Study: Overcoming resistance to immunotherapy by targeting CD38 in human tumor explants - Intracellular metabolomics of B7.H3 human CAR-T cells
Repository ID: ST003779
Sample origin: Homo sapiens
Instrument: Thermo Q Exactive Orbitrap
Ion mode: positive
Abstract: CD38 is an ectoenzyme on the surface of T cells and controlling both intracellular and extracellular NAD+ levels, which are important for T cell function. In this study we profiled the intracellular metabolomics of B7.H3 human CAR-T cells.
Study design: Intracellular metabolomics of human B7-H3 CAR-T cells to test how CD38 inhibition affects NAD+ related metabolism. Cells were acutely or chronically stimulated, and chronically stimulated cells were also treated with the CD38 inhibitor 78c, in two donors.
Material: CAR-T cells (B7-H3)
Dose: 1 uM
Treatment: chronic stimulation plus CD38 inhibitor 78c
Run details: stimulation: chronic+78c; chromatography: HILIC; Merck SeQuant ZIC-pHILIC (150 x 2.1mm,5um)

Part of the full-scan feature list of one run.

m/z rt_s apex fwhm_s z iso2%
333.077 584 6.8e5 12 - -
100.112 584 6.0e5 21 - -
150.076 584 5.3e5 10 - -
252.108 584 5.0e5 10 - -
298.097 584 4.6e5 13 - -
217.082 584 4.3e5 24 - -
119.090 584 4.1e5 66 - -
88.040 584 3.7e5 12 - -
142.123 584 3.6e5 34 - -
465.170 584 3.5e5 10 - -
178.123 584 3.1e5 64 - -
274.123 584 3.0e5 8 - -
403.147 584 2.7e5 9 - -
154.045 584 2.7e5 489 - -
175.072 584 2.4e5 9 - -
153.994 584 2.2e5 53 - -
266.124 585 6.3e5 10 - -
184.108 585 6.2e5 14 - -
118.061 585 5.6e5 8 - -
79.043 585 4.7e5 10 - -
346.047 585 4.6e5 16 - -
343.190 585 4.2e5 9 - -
322.077 585 2.5e5 36 - -
238.045 586 2.1e6 10 - -
242.077 586 1.4e6 10 - -
90.092 586 1.3e6 15 - -
315.154 586 9.7e5 12 - -
198.053 586 9.4e5 13 - -
247.140 586 5.7e5 10 - -
144.048 586 4.3e5 31 - -
364.124 586 3.4e5 24 - -
212.085 586 3.2e5 45 - -
254.019 586 2.3e5 5 - -
305.146 586 2.2e5 12 - -
250.051 587 5.4e5 42 - -
260.027 587 4.2e5 15 - -
257.149 587 2.4e5 13 - -
227.103 588 6.0e5 29 - -
320.037 588 5.6e5 9 - -
146.154 588 2.6e5 47 - -
148.067 589 1.5e6 12 - -
194.085 589 1.2e6 73 - -
257.077 589 6.9e5 27 - -
148.053 589 6.9e5 13 - -
264.055 589 6.2e5 13 - -
399.130 589 5.1e5 9 - -
89.055 589 4.7e5 15 - -
131.118 589 4.3e5 17 - -
198.113 589 3.0e5 59 - -
747.721 589 2.8e5 9 - -
213.094 589 2.6e5 23 - -
156.042 590 1.0e6 12 - -
815.330 590 4.8e5 10 - -
306.130 590 3.3e5 23 - -
242.285 590 2.8e5 20 - -
207.125 590 2.6e5 180 - -
177.091 590 2.4e5 13 - -
170.042 590 2.4e5 12 - -
395.162 592 1.2e6 12 - -
107.066 592 6.7e5 9 - -
427.107 592 6.4e5 10 - -
366.025 592 5.3e5 13 - -
353.109 592 3.7e5 9 - -
166.027 592 3.5e5 14 - -
116.071 592 2.7e5 57 - -
317.083 592 2.6e5 10 - -
124.041 592 2.5e5 13 - -
202.978 592 2.5e5 16 - -
126.066 592 2.4e5 56 - -
418.006 592 2.2e5 21 - -
222.030 593 1.4e6 12 - -
263.050 593 1.0e6 12 - -
284.033 593 8.4e5 9 - -
375.091 593 6.8e5 7 - -
277.140 593 6.6e5 14 - -
153.071 593 6.0e5 14 - -
131.034 593 5.5e5 14 - -
139.018 593 4.5e5 490 - -
219.098 593 3.5e5 13 - -
85.029 593 2.8e5 9 - -
131.047 593 2.7e5 10 - -
412.113 593 2.5e5 9 - -
80.974 593 2.3e5 7 - -
815.604 594 4.5e5 10 - -
148.109 594 3.9e5 12 - -
226.038 594 3.6e5 15 - -
192.025 595 1.7e6 13 - -
184.141 595 1.4e6 10 - -
184.060 595 1.1e6 10 - -
184.090 595 1.0e6 7 - -
198.085 595 5.9e5 8 - -
228.038 595 3.8e5 10 - -
244.130 595 3.4e5 21 - -
318.177 595 3.3e5 15 - -
132.054 595 3.2e5 15 - -
341.029 595 3.2e5 19 - -
168.113 595 3.1e5 28 - -
214.007 595 3.0e5 13 - -
148.073 595 3.0e5 13 - -
389.122 595 2.7e5 10 - -
130.055 595 2.7e5 13 - -
212.165 595 2.2e5 433 - -
184.054 596 4.0e5 10 - -
160.109 596 2.7e5 22 - -
400.245 596 2.1e5 57 - -
113.071 597 4.0e5 16 - -
232.093 597 3.3e5 16 - -
482.199 599 7.1e5 14 - -
142.098 599 4.5e5 20 - -
220.082 600 8.1e5 14 - -
560.080 600 6.3e5 10 - -
329.062 600 5.7e5 23 - -
212.065 600 3.1e5 15 - -
504.181 601 6.9e5 14 1 -
162.077 601 5.7e5 12 - -
178.009 601 5.3e5 10 - -
336.141 602 3.5e5 13 - -
126.075 602 2.7e5 27 - -
285.120 602 2.6e5 13 - -
157.061 602 2.2e5 10 - -
88.040 603 1.3e6 9 - -
74.024 603 3.8e5 10 - -
164.056 603 3.5e5 19 - -
190.083 603 2.3e5 16 - -
98.984 604 1.5e6 12 - -
275.088 604 1.4e6 16 1 -
195.003 604 9.9e5 10 - -
116.035 604 6.1e5 9 - -
358.123 604 4.4e5 13 - -
172.117 604 4.3e5 431 - -
92.047 604 4.1e5 9 - -
392.288 604 3.2e5 426 - -
212.104 604 2.8e5 13 - -
298.977 604 2.6e5 12 - -
747.637 604 2.4e5 20 - -
365.106 606 1.1e6 19 1 -
256.094 606 9.3e5 36 - -
216.985 606 6.1e5 12 - -
140.011 606 5.8e5 12 - -
450.020 606 4.9e5 14 - -
343.075 606 3.1e5 14 - -
229.082 606 2.9e5 19 - -
238.093 606 2.5e5 14 - -
261.072 607 2.9e5 10 - -
747.721 607 2.8e5 27 - -
272.981 607 2.4e5 10 - -
357.141 607 2.2e5 20 - -
277.103 608 4.5e5 35 - -
287.159 608 3.9e5 13 - -
250.999 608 2.4e5 9 - -
277.151 609 8.5e5 13 - -
360.151 609 3.7e5 19 - -
250.093 610 1.3e6 27 - -
293.098 610 9.0e5 13 - -
301.053 610 3.0e5 14 - -
292.103 610 2.6e5 14 - -
271.104 610 2.4e5 16 - -
815.605 610 2.2e5 14 - -
310.114 611 7.7e5 14 - -
378.071 611 2.8e5 14 - -
275.053 611 2.1e5 10 - -
134.118 613 1.7e6 7 - -
511.098 613 4.2e5 9 - -
593.090 613 2.5e5 10 - -
169.098 613 2.4e5 20 - -
155.107 614 4.5e5 487 - -
112.051 614 3.5e5 22 - -
236.124 614 3.1e5 15 - -
348.022 614 2.9e5 22 - -
212.085 614 2.4e5 17 - -
234.109 614 2.2e5 19 - -
281.098 614 2.2e5 9 - -
270.045 615 1.7e6 20 - -
276.119 615 1.1e6 16 1 -
210.035 615 1.0e6 13 - -
146.166 615 9.1e5 78 - -
292.027 615 4.6e5 16 - -
314.009 615 2.8e5 15 - -
339.122 615 2.8e5 28 - -
302.099 616 1.9e6 20 1 -
188.053 616 1.2e6 10 - -
212.044 616 5.1e5 9 - -
269.049 616 4.7e5 20 - -
192.068 616 4.6e5 14 - -
370.004 616 2.9e5 14 - -
361.103 616 2.3e5 9 - -
815.421 616 2.1e5 29 - -
114.066 617 9.2e5 13 - -
244.049 617 6.9e5 15 - -
383.085 617 3.8e5 9 - -
652.054 617 2.9e5 14 - -
290.269 617 2.9e5 476 - -
72.045 617 2.4e5 15 - -
608.091 618 2.0e6 15 - -
166.066 618 1.6e6 14 - -
205.082 618 9.2e5 13 - -
263.088 618 5.2e5 45 - -
166.098 618 3.7e5 123 - -
324.060 618 3.1e5 12 - -
212.086 618 2.2e5 34 - -
166.079 619 1.3e6 19 - -
167.068 619 8.7e5 16 - -
204.087 619 7.6e5 16 - -
630.072 619 5.8e5 15 1 -
166.127 619 4.1e5 15 - -
132.077 619 4.0e5 16 - -
166.060 619 3.2e5 21 - -
166.057 619 2.7e5 13 - -
625.116 619 2.6e5 15 - -
146.093 619 2.4e5 45 - -
166.083 621 3.7e5 16 - -
199.072 621 3.3e5 29 - -
134.118 622 1.8e6 6 1 -
138.055 622 5.3e5 17 - -
609.094 622 4.5e5 12 - -
198.040 622 3.8e5 14 - -
153.066 622 3.7e5 34 - -
615.155 622 2.7e5 12 - -
146.981 623 8.1e5 124 - -
249.128 623 8.1e5 20 - -
245.114 623 7.0e5 16 - -
461.135 623 2.4e5 13 - -
146.082 623 2.2e5 139 - -
320.109 624 1.3e6 15 1 -
295.114 624 8.9e5 37 - -
236.999 624 3.5e5 24 - -
212.056 624 3.1e5 19 - -
206.114 624 2.5e5 23 - -
303.083 625 1.9e6 14 1 -
259.057 625 3.2e5 10 - -
144.987 625 2.3e5 24 - -
386.120 626 3.4e5 15 - -
270.983 628 2.3e5 19 - -
144.983 629 1.4e6 218 - -
191.067 629 9.4e5 15 - -
329.062 629 5.0e5 12 - -
289.067 629 4.0e5 9 - -
451.008 629 3.9e5 20 - -
156.988 629 3.4e5 24 - -
245.077 629 2.9e5 39 - -
360.102 629 2.9e5 31 - -
213.049 629 2.4e5 13 - -
173.056 629 2.3e5 19 - -
254.087 629 2.2e5 10 - -
177.051 629 2.1e5 10 - -
338.120 630 1.7e6 17 - -
149.024 630 8.8e5 432 - -
285.072 630 7.8e5 10 - -
174.998 630 5.3e5 22 - -
351.044 630 4.6e5 10 - -
292.114 630 4.4e5 21 - -
236.077 630 3.4e5 20 - -
257.077 630 3.3e5 15 - -
469.019 630 2.2e5 16 - -
255.009 631 8.2e5 23 - -
174.040 631 3.6e5 16 - -
264.072 631 2.6e5 10 - -
258.061 631 2.4e5 17 - -
332.046 631 2.2e5 15 - -
210.061 632 1.4e6 13 1 -
192.051 632 9.5e5 14 - -
296.098 632 4.6e5 19 - -
156.085 632 4.4e5 19 - -
206.066 632 3.3e5 12 - -
189.124 632 3.2e5 80 - -
226.181 632 2.7e5 419 - -
358.983 632 2.2e5 19 - -
275.088 633 1.9e6 17 1 -
235.093 633 7.7e5 12 - -
278.087 633 5.8e5 14 - -
233.027 633 5.0e5 12 - -
268.103 633 2.8e5 24 - -
218.066 633 2.7e5 20 - -
105.074 633 2.2e5 88 - -
291.083 635 5.9e5 12 - -
164.056 635 2.6e5 14 - -
271.028 637 9.6e5 12 - -
251.041 637 8.2e5 12 - -
263.013 637 7.2e5 12 - -
248.042 637 5.2e5 12 - -
337.088 637 5.1e5 63 - -
164.009 637 4.0e5 13 - -
137.071 637 2.8e5 29 - -
172.108 638 1.6e6 22 - -
142.027 638 1.3e6 10 - -
186.161 638 2.4e5 85 - -
171.040 639 2.8e5 12 - -
127.051 640 7.1e5 20 - -
262.104 640 5.5e5 26 - -
201.051 640 3.3e5 14 - -
228.098 640 2.5e5 27 - -
221.077 642 2.3e5 15 - -
154.098 643 8.1e5 33 1 -
338.077 643 3.9e5 12 - -
207.062 644 1.9e6 14 1 -
361.086 645 2.6e5 18 - -
230.134 645 2.3e5 11 - -
218.125 645 2.1e5 12 - -
145.061 646 4.1e5 13 - -
146.045 646 4.0e5 13 - -
143.045 647 1.8e6 12 1 -
171.150 647 3.1e5 486 - -
161.056 647 2.5e5 12 - -
142.948 649 4.3e5 21 - -
767.010 649 3.0e5 20 - -
294.130 649 2.9e5 26 - -
335.074 650 6.7e5 12 - -
230.028 651 4.3e5 12 - -
340.107 651 2.8e5 20 - -
236.124 652 3.5e5 15 - -
244.079 652 2.4e5 12 - -
203.053 653 8.0e5 11 - -
184.049 653 3.0e5 11 - -
244.045 653 2.3e5 26 - -
618.075 654 1.1e6 30 - -
364.099 654 5.8e5 34 1 -
273.072 654 3.8e5 45 - -
230.114 656 1.6e6 23 1 -
706.227 656 7.6e5 28 - -
319.078 656 4.3e5 11 - -
346.088 656 3.2e5 26 - -
212.085 656 2.8e5 46 - -
447.137 656 2.3e5 23 - -
369.055 657 1.5e6 12 1 -
705.941 657 7.9e5 15 - -
710.037 657 5.2e5 9 1 -
712.009 657 5.0e5 24 - -
766.778 657 4.9e5 19 - -
617.699 657 4.1e5 22 - -
766.932 657 4.0e5 6 - -
627.950 657 3.4e5 14 1 -
601.954 657 3.3e5 14 - -
551.955 657 3.3e5 15 - -
289.067 657 3.2e5 11 - -
830.510 657 2.6e5 13 - -
551.971 657 2.3e5 11 - -
430.110 657 2.2e5 12 - -
385.029 657 2.2e5 11 - -
571.000 658 1.9e6 14 1 13
617.949 658 1.3e6 29 - -
618.200 658 1.1e6 26 - -
318.094 658 1.1e6 15 1 -
529.988 658 9.9e5 13 - -
447.068 658 5.5e5 12 - -
567.971 658 4.6e5 14 - -
560.926 658 4.5e5 15 - -
766.855 658 3.9e5 33 - -
324.059 658 3.4e5 12 - -
212.087 658 2.9e5 34 - -
823.597 658 2.6e5 30 2 -
205.155 658 2.3e5 14 - -
611.978 658 2.2e5 13 - -
766.470 658 2.2e5 26 - -
711.938 659 4.8e5 15 - -
712.294 660 3.1e5 8 - -
705.797 660 2.4e5 29 - -
706.084 661 6.7e5 34 - -
706.371 661 5.7e5 14 - -
706.514 661 4.3e5 21 - -
823.764 661 2.9e5 9 - -
617.824 663 8.6e5 27 2 -
441.146 663 5.2e5 11 1 -
428.037 663 5.0e5 31 - -
712.152 663 4.0e5 9 - -
288.083 663 3.9e5 17 - -
337.155 663 2.3e5 12 - -
766.700 664 3.6e5 16 - -
519.124 664 2.2e5 11 - -
348.071 665 1.7e6 29 1 -
319.162 665 4.1e5 17 - -
711.866 665 3.2e5 9 2 -
261.072 666 1.0e6 13 1 -
361.125 666 3.7e5 12 - -
175.119 667 2.8e5 23 - -
164.129 668 7.0e5 26 - -
229.046 668 4.4e5 10 - -
830.593 668 3.9e5 23 - -
448.121 668 3.7e5 26 1 -
766.547 668 3.4e5 12 - -
202.119 668 2.2e5 34 - -
713.151 668 2.1e5 26 - -
314.109 670 1.1e6 14 - -
231.062 670 7.8e5 10 - -
228.051 670 2.4e5 10 - -
405.010 671 1.2e6 13 1 -
274.056 671 9.7e5 12 1 -
130.098 671 7.3e5 15 - -
422.037 671 4.8e5 13 - -
170.118 671 3.6e5 472 - -
252.993 672 1.9e6 23 1 -
206.114 672 7.3e5 17 - -
584.090 672 7.0e5 12 1 -
589.046 672 3.5e5 12 - -
322.077 672 2.6e5 24 - -
264.072 672 2.3e5 27 - -
481.125 673 8.4e5 13 1 -
482.109 673 5.4e5 10 1 -
240.143 673 3.1e5 158 - -
711.795 673 2.2e5 9 - -
706.657 673 2.1e5 29 - -
